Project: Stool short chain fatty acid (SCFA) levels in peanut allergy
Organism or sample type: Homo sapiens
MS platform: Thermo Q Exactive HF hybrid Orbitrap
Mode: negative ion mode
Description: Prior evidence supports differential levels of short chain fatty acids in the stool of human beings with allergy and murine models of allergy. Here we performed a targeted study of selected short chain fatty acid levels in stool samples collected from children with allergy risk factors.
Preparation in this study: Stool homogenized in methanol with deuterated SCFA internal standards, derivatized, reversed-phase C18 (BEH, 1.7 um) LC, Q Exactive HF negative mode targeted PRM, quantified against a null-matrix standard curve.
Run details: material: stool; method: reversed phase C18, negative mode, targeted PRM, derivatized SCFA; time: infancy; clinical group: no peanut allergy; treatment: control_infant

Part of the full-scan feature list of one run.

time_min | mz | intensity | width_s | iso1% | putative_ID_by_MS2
8.19 | 355.0660 | 3.5e4 | 3 | - |
8.19 | 224.1013 | 2.9e5 | 4 | - |
8.19 | 403.1016 | 5.4e4 | 3 | - |
8.19 | 366.0358 | 3.1e4 | 5 | - |
8.20 | 246.9368 | 3.2e4 | 7 | - |
8.21 | 222.0887 | 1.3e6 | 4 | 11 | C10H12N3O3-
8.21 | 209.9267 | 1.3e5 | 6 | - |
8.21 | 258.0654 | 9.7e4 | 3 | - |
8.21 | 157.0111 | 9.5e4 | 77 | - |
8.21 | 178.9485 | 8.0e4 | 89 | - |
8.22 | 458.1441 | 1.6e5 | 3 | - |
8.23 | 459.1476 | 3.0e4 | 3 | - |
8.25 | 181.9760 | 4.0e4 | 2 | - |
8.26 | 180.9231 | 3.5e4 | 26 | - |
8.26 | 322.1606 | 3.6e4 | 4 | 16 |
8.30 | 157.0112 | 7.5e4 | 70 | - |
8.30 | 197.9630 | 5.4e4 | 4 | - |
8.30 | 228.1606 | 3.0e4 | 4 | - |
8.30 | 275.9191 | 9.9e4 | 61 | - |
8.30 | 226.9972 | 4.5e4 | 13 | - |
8.31 | 205.9357 | 4.5e4 | 6 | - |
8.31 | 181.9760 | 4.2e4 | 7 | - |
8.34 | 226.9974 | 4.0e4 | 4 | - |
8.35 | 197.9630 | 6.1e4 | 22 | - |
8.38 | 316.1982 | 6.3e4 | 3 | 14 |
8.39 | 226.9973 | 4.2e4 | 1 | - |
8.42 | 181.9760 | 4.1e4 | 4 | - |
8.42 | 322.1606 | 3.0e4 | 5 | 17 |
8.43 | 417.1175 | 3.7e5 | 3 | 18 |
8.44 | 205.9357 | 4.7e4 | 7 | - |
8.46 | 226.9974 | 4.1e4 | 2 | - |
8.47 | 181.9760 | 4.0e4 | 2 | - |
8.49 | 215.8684 | 4.3e4 | 59 | - |
8.49 | 217.8655 | 3.0e4 | 58 | - |
8.51 | 226.9974 | 4.5e4 | 4 | - |
8.52 | 181.9760 | 3.7e4 | 3 | - |
8.53 | 205.9357 | 4.4e4 | 12 | - |
8.57 | 181.9760 | 3.8e4 | 1 | - |
8.63 | 226.9974 | 4.2e4 | 10 | - |
8.63 | 215.0098 | 2.9e4 | 2 | - |
8.64 | 485.9953 | 2.8e4 | 5 | - |
8.64 | 388.1042 | 7.1e4 | 4 | - |
8.64 | 180.9231 | 3.5e4 | 3 | - |
8.65 | 423.0836 | 2.7e5 | 4 | 18 |
8.65 | 387.1067 | 4.8e6 | 4 | 18 |
8.65 | 450.1025 | 2.9e5 | 4 | 18 |
8.65 | 455.0943 | 2.5e5 | 3 | 20 |
8.65 | 310.1607 | 4.0e4 | 3 | - |
8.65 | 483.9975 | 3.8e4 | 5 | - |
8.65 | 485.0057 | 3.7e4 | 4 | 21 |
8.67 | 379.2346 | 9.6e4 | 15 | 22 |
8.68 | 180.9231 | 3.5e4 | 7 | - |
8.69 | 181.9760 | 3.7e4 | 9 | - |
8.70 | 417.1174 | 2.8e4 | 3 | 20 |
8.72 | 198.0930 | 2.9e4 | 3 | - |
8.74 | 349.9381 | 4.3e4 | 62 | - |
8.77 | 226.9974 | 4.0e4 | 4 | - |
8.80 | 181.9760 | 4.1e4 | 17 | - |
8.81 | 263.8780 | 4.9e4 | 3 | 12 |
8.82 | 165.9785 | 5.3e4 | 3 | 8 |
8.84 | 203.9366 | 4.5e4 | 80 | - |
8.85 | 226.9974 | 4.0e4 | 2 | - |
8.85 | 197.9630 | 6.0e4 | 23 | - |
8.87 | 205.9357 | 4.6e4 | 13 | - |
8.88 | 226.9974 | 4.0e4 | 3 | - |
8.89 | 184.9155 | 4.6e4 | 22 | - |
8.90 | 184.9163 | 3.3e4 | 2 | - |
8.92 | 205.9357 | 4.2e4 | 12 | - |
8.96 | 215.1288 | 1.3e5 | 4 | 12 |
8.97 | 266.1151 | 2.5e5 | 3 | 13 |
8.98 | 226.9974 | 4.0e4 | 5 | - |
9.00 | 226.9974 | 3.8e4 | 1 | - |
9.02 | 226.9974 | 3.3e4 | 1 | - |
9.08 | 213.0152 | 2.0e5 | 25 | - |
9.09 | 192.9285 | 1.5e5 | 62 | - |
9.10 | 183.0043 | 8.3e4 | 3 | 7 |
9.11 | 245.1608 | 7.4e5 | 3 | 12 |
9.11 | 308.1569 | 7.4e4 | 3 | 10 |
9.12 | 244.1546 | 9.4e4 | 3 | - |
9.12 | 281.1378 | 4.8e4 | 3 | 10 |
9.12 | 171.9802 | 1.1e5 | 3 | 7 |
9.13 | 222.0521 | 7.5e4 | 3 | 12 |
9.15 | 443.0967 | 4.6e4 | 3 | 20 |
9.18 | 183.0043 | 1.3e5 | 3 | 7 |
9.18 | 236.1042 | 7.5e4 | 3 | 13 |
9.18 | 181.9761 | 4.2e4 | 10 | - |
9.19 | 205.9357 | 4.2e4 | 7 | - |
9.20 | 245.0900 | 5.1e4 | 2 | - |
9.22 | 370.0262 | 3.6e4 | 7 | - |
9.23 | 458.0716 | 3.8e5 | 5 | 13 |
9.23 | 307.0514 | 5.0e4 | 3 | - |
9.23 | 345.0576 | 4.1e4 | 5 | - |
9.23 | 415.0742 | 4.0e4 | 5 | - |
9.24 | 246.1586 | 1.1e6 | 4 | 8 |
9.24 | 359.1543 | 3.7e5 | 6 | 16 |
9.24 | 335.1930 | 1.2e5 | 4 | - |
9.24 | 342.0519 | 1.2e5 | 8 | - |
9.24 | 282.1349 | 7.9e4 | 4 | - |
9.24 | 380.0551 | 7.1e4 | 5 | - |
9.24 | 321.1771 | 5.6e4 | 3 | - |
9.24 | 386.0895 | 3.7e4 | 5 | - |
9.24 | 172.9367 | 3.7e4 | 5 | - |
9.24 | 456.0764 | 3.1e4 | 4 | - |
9.25 | 245.1606 | 1.1e8 | 4 | 12 |
9.25 | 281.1377 | 7.3e6 | 4 | 12 |
9.25 | 308.1569 | 1.9e6 | 5 | 12 |
9.25 | 491.3295 | 1.9e6 | 3 | 23 |
9.25 | 291.1667 | 1.8e6 | 4 | 16 |
9.25 | 313.1487 | 6.8e5 | 4 | 15 |
9.25 | 490.3233 | 4.6e5 | 3 | - |
9.25 | 390.0840 | 3.7e5 | 4 | 13 |
9.25 | 290.1604 | 2.3e5 | 4 | - |
9.25 | 363.0973 | 8.3e4 | 3 | - |
9.25 | 344.0496 | 7.5e4 | 6 | - |
9.25 | 343.0598 | 6.1e4 | 5 | - |
9.25 | 343.1286 | 5.3e4 | 4 | - |
9.25 | 325.0874 | 4.7e4 | 7 | - |
9.25 | 479.2120 | 4.5e4 | 4 | - |
9.25 | 333.1774 | 4.3e4 | 3 | - |
9.25 | 381.1363 | 4.2e4 | 4 | - |
9.25 | 304.1431 | 3.1e4 | 3 | - |
9.25 | 309.1544 | 2.9e4 | 6 | - |
9.25 | 345.0861 | 2.8e4 | 5 | - |
9.25 | 242.1770 | 1.9e5 | 3 | 16 |
9.25 | 312.1424 | 9.2e4 | 4 | - |
9.25 | 327.0853 | 5.4e4 | 6 | - |
9.25 | 349.0819 | 4.7e4 | 4 | - |
9.25 | 375.1194 | 3.0e4 | 5 | - |
9.26 | 244.1548 | 1.5e7 | 4 | - |
9.26 | 280.1315 | 1.0e6 | 4 | - |
9.26 | 282.1286 | 3.3e5 | 4 | - |
9.26 | 279.1251 | 1.3e5 | 4 | - |
9.26 | 347.0864 | 1.2e5 | 4 | - |
9.26 | 489.3171 | 7.4e4 | 4 | - |
9.26 | 389.0778 | 4.5e4 | 4 | - |
9.26 | 329.1937 | 4.4e4 | 6 | - |
9.27 | 243.1486 | 2.0e6 | 4 | - |
9.27 | 307.1505 | 2.6e5 | 5 | - |
9.27 | 358.1481 | 5.4e4 | 6 | - |
9.27 | 457.0654 | 4.7e4 | 5 | - |
9.27 | 289.1541 | 3.5e4 | 3 | - |
9.27 | 341.0456 | 3.0e4 | 6 | - |
9.27 | 187.0972 | 2.8e4 | 3 | - |
9.28 | 242.1424 | 3.2e5 | 4 | - |
9.28 | 154.9735 | 1.2e5 | 87 | - |
9.28 | 184.9156 | 7.7e4 | 12 | - |
9.28 | 306.1443 | 3.9e4 | 5 | - |
9.28 | 192.9285 | 1.3e5 | 2 | - |
9.28 | 178.9485 | 7.1e4 | 64 | - |
9.28 | 275.8802 | 3.5e4 | 13 | - |
9.30 | 205.9357 | 5.3e4 | 7 | - |
9.32 | 236.1043 | 9.8e4 | 3 | 16 |
9.32 | 213.0153 | 7.6e4 | 11 | - |
9.32 | 170.9437 | 5.6e4 | 1 | 13 |
9.32 | 181.9760 | 3.9e4 | 10 | - |
9.36 | 409.0912 | 7.8e4 | 3 | 19 |
9.36 | 349.9381 | 4.0e4 | 12 | - |
9.36 | 226.9975 | 3.9e4 | 22 | - |
9.37 | 225.1497 | 7.3e4 | 7 | - |
9.38 | 342.2140 | 3.1e4 | 5 | - |
9.40 | 331.0803 | 4.1e5 | 3 | 15 |
9.40 | 394.0760 | 1.2e5 | 3 | 16 |
9.40 | 367.0570 | 6.1e4 | 3 | 16 |
9.40 | 377.0859 | 4.2e4 | 3 | 16 |
9.41 | 205.9357 | 4.3e4 | 9 | - |
9.43 | 226.9974 | 3.8e4 | 2 | - |
9.45 | 215.8685 | 3.8e4 | 11 | - |
9.45 | 262.9121 | 3.0e4 | 14 | - |
9.45 | 300.0996 | 8.9e4 | 3 | 20 |
9.45 | 157.0112 | 6.2e4 | 4 | - |
9.46 | 163.8968 | 3.1e4 | 11 | - |
9.47 | 239.0589 | 9.7e4 | 1 | - |
9.48 | 205.9357 | 4.6e4 | 7 | - |
9.49 | 298.9439 | 2.8e4 | 3 | - |
9.49 | 374.0173 | 7.3e4 | 6 | - |
9.49 | 345.9024 | 3.0e4 | 2 | - |
9.50 | 297.1288 | 1.5e5 | 4 | - |
9.50 | 170.9437 | 7.6e4 | 14 | - |
9.50 | 157.0111 | 6.9e4 | 7 | - |
9.50 | 343.0442 | 4.8e4 | 4 | - |
9.50 | 315.1397 | 3.3e4 | 5 | - |
9.50 | 353.1165 | 3.4e5 | 5 | 16 |
9.50 | 276.0972 | 8.9e4 | 4 | - |
9.50 | 357.0595 | 7.0e4 | 4 | - |
9.50 | 319.0496 | 4.9e4 | 6 | - |
9.50 | 339.0197 | 4.6e4 | 5 | - |
9.50 | 473.1743 | 4.4e4 | 4 | - |
9.50 | 450.0386 | 3.3e4 | 4 | - |
9.51 | 479.2541 | 2.3e6 | 3 | 25 |
9.51 | 302.1191 | 2.0e6 | 5 | 11 |
9.51 | 341.0487 | 1.1e5 | 5 | - |
9.51 | 337.0910 | 6.9e4 | 4 | - |
9.51 | 337.0222 | 6.6e4 | 5 | - |
9.51 | 274.0938 | 4.1e4 | 4 | - |
9.51 | 363.9888 | 3.6e4 | 6 | - |
9.51 | 331.0201 | 3.6e4 | 4 | - |
9.52 | 239.1230 | 1.2e8 | 4 | 11 |
9.52 | 275.1002 | 7.8e6 | 4 | 12 |
9.52 | 285.1289 | 1.8e6 | 4 | 13 |
9.52 | 240.1206 | 1.2e6 | 4 | 9 |
9.52 | 307.1109 | 6.6e5 | 4 | 14 |
9.52 | 452.0338 | 4.5e5 | 4 | 13 |
9.52 | 384.0462 | 4.3e5 | 4 | 11 |
9.52 | 329.1553 | 1.4e5 | 4 | 23 |
9.52 | 338.0121 | 7.5e4 | 8 | - |
9.52 | 327.1396 | 5.8e4 | 4 | - |
9.52 | 369.0815 | 5.3e4 | 3 | - |
9.52 | 339.0484 | 4.3e4 | 4 | - |
9.52 | 226.9976 | 3.9e4 | 6 | - |
9.53 | 238.1172 | 5.6e5 | 3 | - |
9.53 | 336.0142 | 1.2e5 | 8 | - |
9.53 | 321.0476 | 5.5e4 | 6 | - |
9.53 | 375.0987 | 4.7e4 | 4 | - |
9.53 | 323.1558 | 4.6e4 | 6 | - |
9.53 | 196.1169 | 3.5e4 | 4 | - |
9.53 | 380.0516 | 3.4e4 | 5 | - |
9.53 | 152.0458 | 3.0e4 | 3 | - |
9.53 | 303.1164 | 2.8e4 | 5 | - |
9.54 | 426.1179 | 1.2e5 | 3 | 23 |
9.55 | 236.1047 | 7.1e4 | 4 | - |
9.56 | 329.2339 | 4.3e4 | 3 | - |
9.57 | 239.1863 | 4.2e4 | 1 | - |
9.58 | 256.0730 | 5.3e4 | 3 | - |
9.59 | 336.1764 | 3.2e4 | 4 | - |
9.60 | 250.9270 | 4.9e4 | 5 | - |
9.60 | 205.9357 | 4.2e4 | 2 | - |
9.62 | 157.0112 | 6.4e4 | 21 | - |
9.63 | 226.9974 | 3.7e4 | 7 | - |
9.67 | 437.2765 | 6.4e4 | 14 | - |
9.67 | 205.9357 | 4.1e4 | 16 | - |
9.69 | 318.0928 | 4.6e4 | 3 | 13 |
9.70 | 440.1334 | 4.2e4 | 3 | 23 |
9.71 | 498.2908 | 9.7e4 | 3 | 25 |
9.73 | 226.9975 | 4.0e4 | 4 | - |
9.74 | 297.1535 | 1.3e5 | 36 | 17 |
9.74 | 173.9257 | 6.1e4 | 19 | - |
9.75 | 192.0412 | 2.8e5 | 3 | 9 |
9.76 | 226.9974 | 3.4e4 | 4 | - |
9.76 | 255.0375 | 3.4e4 | 3 | - |
9.78 | 222.0521 | 5.0e4 | 3 | 10 |
9.80 | 170.9438 | 6.4e4 | 36 | - |
9.82 | 297.0482 | 5.3e4 | 3 | 12 |
9.82 | 234.0523 | 4.2e4 | 3 | 11 |
9.82 | 171.9802 | 2.6e5 | 3 | 7 |
9.88 | 226.9974 | 3.4e4 | 2 | - |
9.93 | 226.9974 | 3.3e4 | 3 | - |
9.98 | 229.1447 | 7.8e4 | 3 | 12 |
9.99 | 226.9974 | 3.6e4 | 4 | - |
10.00 | 188.9512 | 3.6e4 | 5 | - |
10.04 | 173.9257 | 6.0e4 | 26 | - |
10.04 | 226.9974 | 3.2e4 | 2 | - |
10.06 | 210.0962 | 4.9e4 | 5 | 10 |
10.06 | 188.9512 | 3.4e4 | 7 | - |
10.08 | 443.0967 | 5.0e4 | 3 | 21 |
10.08 | 226.9974 | 3.6e4 | 3 | - |
10.09 | 330.0851 | 3.6e4 | 3 | 18 |
10.09 | 305.1189 | 2.9e4 | 3 | 27 |
10.10 | 164.0459 | 1.1e6 | 3 | 8 |
10.10 | 210.0519 | 9.2e4 | 3 | 9 |
10.10 | 200.0230 | 6.2e4 | 3 | 9 |
10.12 | 226.9974 | 3.3e4 | 4 | - |
10.13 | 379.0805 | 1.1e5 | 3 | 17 |
10.14 | 451.2713 | 5.9e4 | 2 | 28 |
10.14 | 405.2656 | 3.4e4 | 2 | 29 |
10.18 | 226.9974 | 3.6e4 | 3 | - |
10.21 | 206.0570 | 4.6e4 | 4 | 11 |
10.26 | 226.9974 | 3.4e4 | 4 | - |
10.26 | 166.0504 | 3.2e4 | 21 | - |
10.27 | 170.9438 | 6.0e4 | 11 | - |
10.27 | 216.9657 | 1.7e6 | 3 | 6 |
10.27 | 197.9630 | 5.4e4 | 50 | - |
10.29 | 305.0825 | 3.1e4 | 3 | 24 |
10.29 | 318.0929 | 2.8e4 | 3 | - |
10.29 | 226.9974 | 3.0e4 | 2 | - |
10.35 | 226.9974 | 3.1e4 | 4 | - |
10.36 | 170.9437 | 5.8e4 | 6 | - |
10.38 | 226.9974 | 3.1e4 | 2 | - |
10.39 | 215.0097 | 2.9e4 | 2 | - |
10.42 | 471.2430 | 7.2e4 | 3 | 26 |
10.45 | 334.1212 | 3.9e4 | 3 | 16 |
10.47 | 170.9437 | 5.4e4 | 2 | - |
10.52 | 170.9437 | 5.5e4 | 6 | - |
10.52 | 226.9974 | 3.2e4 | 11 | - |
10.59 | 170.9438 | 5.3e4 | 2 | - |
10.60 | 495.3187 | 4.0e4 | 13 | - |
10.61 | 226.9975 | 3.1e4 | 5 | - |
10.62 | 227.1290 | 2.9e4 | 4 | 15 |
10.65 | 170.9438 | 5.4e4 | 4 | - |
10.67 | 261.1893 | 3.9e4 | 3 | 14 |
10.71 | 208.0726 | 5.4e4 | 3 | 11 |
10.73 | 226.9974 | 3.0e4 | 9 | - |
10.75 | 250.1200 | 1.9e5 | 3 | 14 |
10.79 | 216.9658 | 1.7e5 | 3 | 8 |
10.79 | 199.0762 | 4.8e4 | 3 | 15 |
10.81 | 170.9437 | 5.7e4 | 5 | - |
10.85 | 226.9974 | 3.0e4 | 3 | - |
10.85 | 236.0678 | 8.1e4 | 3 | 11 |
10.87 | 170.9437 | 5.3e4 | 2 | - |
10.87 | 193.0867 | 4.0e4 | 4 | 13 |
10.89 | 447.1354 | 5.3e4 | 4 | 23 |
10.89 | 226.9974 | 2.9e4 | 2 | - |
10.90 | 170.9437 | 5.2e4 | 2 | - |
10.91 | 226.9974 | 3.0e4 | 2 | - |
10.93 | 243.1604 | 1.0e5 | 3 | 15 |
10.95 | 335.0528 | 5.1e4 | 3 | - |
10.96 | 206.0570 | 2.4e5 | 3 | 10 |
